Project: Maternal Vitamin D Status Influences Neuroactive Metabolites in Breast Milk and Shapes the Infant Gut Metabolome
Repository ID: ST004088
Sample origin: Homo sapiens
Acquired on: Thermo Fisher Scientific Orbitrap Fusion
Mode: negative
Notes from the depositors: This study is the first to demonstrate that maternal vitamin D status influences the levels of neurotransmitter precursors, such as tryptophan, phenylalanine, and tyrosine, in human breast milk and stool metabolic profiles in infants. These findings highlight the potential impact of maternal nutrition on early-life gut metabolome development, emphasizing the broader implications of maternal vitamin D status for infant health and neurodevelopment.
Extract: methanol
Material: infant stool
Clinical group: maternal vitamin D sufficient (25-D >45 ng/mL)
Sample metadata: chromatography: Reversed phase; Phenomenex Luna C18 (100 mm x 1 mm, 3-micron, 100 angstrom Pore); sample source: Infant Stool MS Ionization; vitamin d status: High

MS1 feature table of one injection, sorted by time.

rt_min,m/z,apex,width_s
31.09,576.9556,2.3e4,4
31.10,168.9894,1.0e5,4
31.10,115.9206,5.6e4,2
31.10,100.9335,5.2e4,4
31.10,362.9585,2.5e4,4
31.10,117.0192,2.1e4,4
31.10,158.0823,2.0e4,4
31.11,116.9284,5.6e4,2
31.16,116.9284,7.0e4,3
31.16,115.9206,5.0e4,4
31.16,462.9632,4.9e4,3
31.16,362.9555,2.9e4,12
31.16,362.9828,2.6e4,7
31.16,158.0823,2.1e4,4
31.17,364.9740,2.2e4,4
31.19,202.0713,1.9e4,6
31.24,202.0845,1.8e4,5
31.25,116.9284,8.5e4,6
31.25,144.9234,6.1e4,2
31.25,100.9335,5.7e4,2
31.25,132.9234,2.3e4,9
31.25,117.0192,2.1e4,2
31.28,158.0823,3.6e4,2
31.28,362.9559,3.3e4,9
31.28,318.9686,2.6e4,4
31.32,202.0715,2.8e4,7
31.33,100.9335,2.7e4,3
31.36,116.9284,5.9e4,3
31.36,395.1892,2.9e4,15
31.36,362.9821,1.9e4,7
31.37,176.8433,2.0e4,10
31.39,144.9234,5.9e4,2
31.39,100.9335,5.0e4,2
31.39,117.0192,3.4e4,2
31.39,115.9206,4.5e4,3
31.40,362.9560,3.4e4,5
31.41,462.9632,6.2e4,4
31.41,576.9556,4.2e4,3
31.41,158.0823,2.7e4,4
31.42,116.9284,7.0e4,3
